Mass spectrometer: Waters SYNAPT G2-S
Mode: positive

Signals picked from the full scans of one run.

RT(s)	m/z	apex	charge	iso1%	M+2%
194	552.801	3.0e2	-	-	-
194	126.972	2.9e2	-	-	-
194	124.957	2.9e2	-	-	-
194	296.904	2.6e2	-	-	-
194	344.864	2.5e2	-	-	-
194	339.935	2.5e2	-	-	-
195	352.909	5.1e2	-	-	-
195	404.869	4.1e2	-	-	-
195	424.847	3.6e2	-	-	-
195	516.843	3.5e2	-	-	-
195	508.864	3.3e2	-	-	-
195	464.847	3.0e2	-	-	-
195	362.889	2.6e2	-	-	-
196	308.912	4.9e2	-	-	-
196	346.934	3.9e2	-	-	-
196	388.909	3.1e2	-	-	-
196	336.940	2.4e2	-	-	-
197	490.848	4.9e2	-	-	-
197	338.880	3.2e2	-	-	-
197	243.946	3.0e2	-	-	-
197	191.990	2.8e2	-	-	-
197	517.839	2.3e2	-	-	-
198	428.899	5.0e2	-	-	-
198	372.898	4.7e2	-	-	-
198	220.938	4.0e2	-	-	-
198	217.106	3.4e2	-	-	-
198	454.843	2.0e2	-	-	-
198	145.952	1.9e2	-	-	-
198	438.890	1.6e2	-	-	-
199	301.922	5.3e2	-	-	-
199	498.837	4.9e2	-	-	-
199	420.888	4.1e2	-	-	-
199	452.840	4.0e2	-	-	-
199	353.850	3.7e2	-	-	-
199	415.850	3.0e2	-	-	-
199	240.929	2.9e2	-	-	-
199	236.167	2.9e2	-	-	-
199	416.903	2.6e2	-	-	-
199	512.812	2.6e2	-	-	-
199	315.899	2.6e2	-	-	-
199	452.858	2.3e2	-	-	-
200	258.964	6.0e2	-	-	-
200	112.967	3.9e2	-	-	-
200	378.922	3.8e2	-	-	-
200	256.917	3.4e2	-	-	-
200	348.935	3.4e2	-	-	-
200	291.924	3.2e2	-	-	-
200	296.920	3.2e2	-	-	-
200	448.864	2.8e2	-	-	-
201	342.892	5.1e2	-	-	-
201	194.118	3.8e2	-	-	-
201	257.136	3.7e2	-	-	-
201	286.959	3.5e2	-	-	-
201	374.868	2.8e2	-	-	-
201	286.913	2.6e2	-	-	-
201	198.985	2.2e2	-	-	-
201	622.758	2.1e2	-	-	-
201	672.745	1.9e2	-	-	-
202	499.832	3.7e2	-	-	-
202	470.859	2.8e2	-	-	-
202	172.019	2.6e2	-	-	-
203	206.954	3.7e2	-	-	-
203	146.031	3.5e2	-	-	-
203	204.923	2.7e2	-	-	-
203	258.952	2.7e2	-	-	-
203	363.863	2.1e2	-	-	-
205	360.889	6.0e2	-	-	-
205	284.894	5.4e2	-	-	-
205	215.993	3.3e2	-	-	-
205	250.924	3.2e2	-	-	-
205	374.899	3.1e2	-	-	-
205	390.861	3.1e2	-	-	-
205	387.897	2.9e2	-	-	-
205	309.940	2.7e2	-	-	-
205	266.922	2.2e2	-	-	-
205	131.930	2.2e2	-	-	-
205	170.096	2.1e2	-	-	-
206	294.911	5.5e2	-	-	-
206	328.888	5.3e2	-	-	-
206	372.896	4.4e2	-	-	-
206	405.897	4.0e2	-	-	-
206	372.883	3.8e2	-	-	-
206	366.892	3.6e2	-	-	-
206	432.879	3.2e2	-	-	-
206	265.931	3.0e2	-	-	-
206	398.897	2.9e2	-	-	-
206	411.928	2.6e2	-	-	-
206	428.866	2.5e2	-	-	-
206	413.870	2.2e2	-	-	-
207	226.951	5.3e2	-	-	-
207	368.885	4.4e2	-	-	-
207	339.888	4.2e2	-	-	-
207	211.938	3.6e2	-	-	-
207	384.881	3.4e2	-	-	-
207	318.895	3.3e2	-	-	-
207	510.855	2.5e2	-	-	-
207	416.846	2.4e2	-	-	-
207	491.851	1.6e2	-	-	-
208	244.949	5.5e2	-	-	-
208	401.916	3.7e2	-	-	-
208	258.925	3.7e2	-	-	-
208	201.002	3.3e2	-	-	-
208	329.884	3.0e2	-	-	-
208	220.933	2.4e2	-	-	-
208	249.944	2.2e2	-	-	-
209	354.874	5.9e2	-	-	-
209	399.856	5.3e2	-	-	-
209	255.933	3.5e2	-	-	-
209	112.956	3.2e2	-	-	-
209	578.819	2.9e2	-	-	-
209	447.860	2.7e2	-	-	-
209	208.969	2.3e2	-	-	-
209	163.000	2.0e2	-	-	-
209	162.045	1.7e2	-	-	-
209	630.771	1.6e2	-	-	-
210	208.917	3.9e2	-	-	-
210	416.863	3.6e2	-	-	-
210	214.924	3.3e2	-	-	-
210	179.064	3.0e2	-	-	-
210	286.959	2.7e2	-	-	-
210	464.842	2.6e2	-	-	-
210	146.968	2.4e2	-	-	-
210	394.889	2.4e2	-	-	-
210	431.828	2.2e2	-	-	-
210	160.007	1.9e2	-	-	-
210	224.966	1.7e2	-	-	-
211	148.961	5.6e2	-	-	-
211	350.881	5.5e2	-	-	-
211	272.886	3.5e2	-	-	-
211	406.918	2.9e2	-	-	-
211	353.905	2.1e2	-	-	-
212	366.878	3.5e2	-	-	-
212	284.925	3.5e2	-	-	-
212	318.918	3.4e2	-	-	-
212	217.940	3.3e2	-	-	-
212	329.889	3.2e2	-	-	-
212	514.876	3.0e2	-	-	-
212	228.970	2.9e2	-	-	-
212	363.862	2.3e2	-	-	-
212	182.983	2.2e2	-	-	-
213	294.904	5.6e2	-	-	-
213	270.917	3.5e2	-	-	-
213	577.805	2.9e2	-	-	-
213	198.000	2.7e2	-	-	-
213	612.775	2.6e2	-	-	-
213	238.983	2.5e2	-	-	-
213	199.180	2.1e2	-	-	-
213	186.966	1.9e2	-	-	-
214	274.932	4.3e2	-	-	-
214	272.932	4.3e2	-	-	-
214	304.918	3.7e2	-	-	-
214	290.075	3.5e2	-	-	-
214	516.868	3.2e2	-	-	-
214	137.964	2.5e2	-	-	-
214	221.943	2.5e2	-	-	-
214	525.841	2.2e2	-	-	-
214	117.935	2.0e2	-	-	-
215	378.899	5.1e2	-	-	-
215	372.908	4.2e2	-	-	-
215	432.876	4.2e2	-	-	-
215	380.948	2.2e2	-	-	-
216	538.858	4.5e2	-	-	-
216	352.906	4.5e2	-	-	-
216	454.849	3.5e2	-	-	-
216	329.931	3.4e2	-	-	-
216	190.933	3.3e2	-	-	-
216	308.913	3.3e2	-	-	-
216	269.957	3.0e2	-	-	-
216	322.910	2.9e2	-	-	-
216	407.951	2.6e2	-	-	-
216	476.885	2.0e2	-	-	-
217	219.927	4.5e2	-	-	-
217	394.876	4.5e2	-	-	-
217	286.932	3.3e2	-	-	-
217	212.931	3.2e2	-	-	-
217	406.912	3.2e2	-	-	-
217	562.791	2.9e2	-	-	-
217	388.844	2.6e2	-	-	-
217	302.934	2.6e2	-	-	-
217	256.940	2.6e2	-	-	-
217	338.899	2.1e2	-	-	-
217	311.939	2.0e2	-	-	-
217	198.945	1.9e2	-	-	-
217	257.916	1.7e2	-	-	-
218	354.888	5.9e2	-	-	-
218	167.977	3.7e2	-	-	-
218	213.956	3.3e2	-	-	-
218	354.904	2.3e2	-	-	-
219	279.909	4.2e2	-	-	-
219	516.832	3.9e2	-	-	-
219	454.898	3.8e2	-	-	-
219	302.925	3.6e2	-	-	-
219	280.096	3.1e2	-	-	-
219	146.030	2.8e2	-	-	-
219	243.438	2.8e2	-	-	-
219	148.019	2.4e2	-	-	-
219	301.894	2.4e2	-	-	-
219	220.944	2.2e2	-	-	-
220	512.819	3.3e2	-	-	-
220	374.882	2.7e2	-	-	-
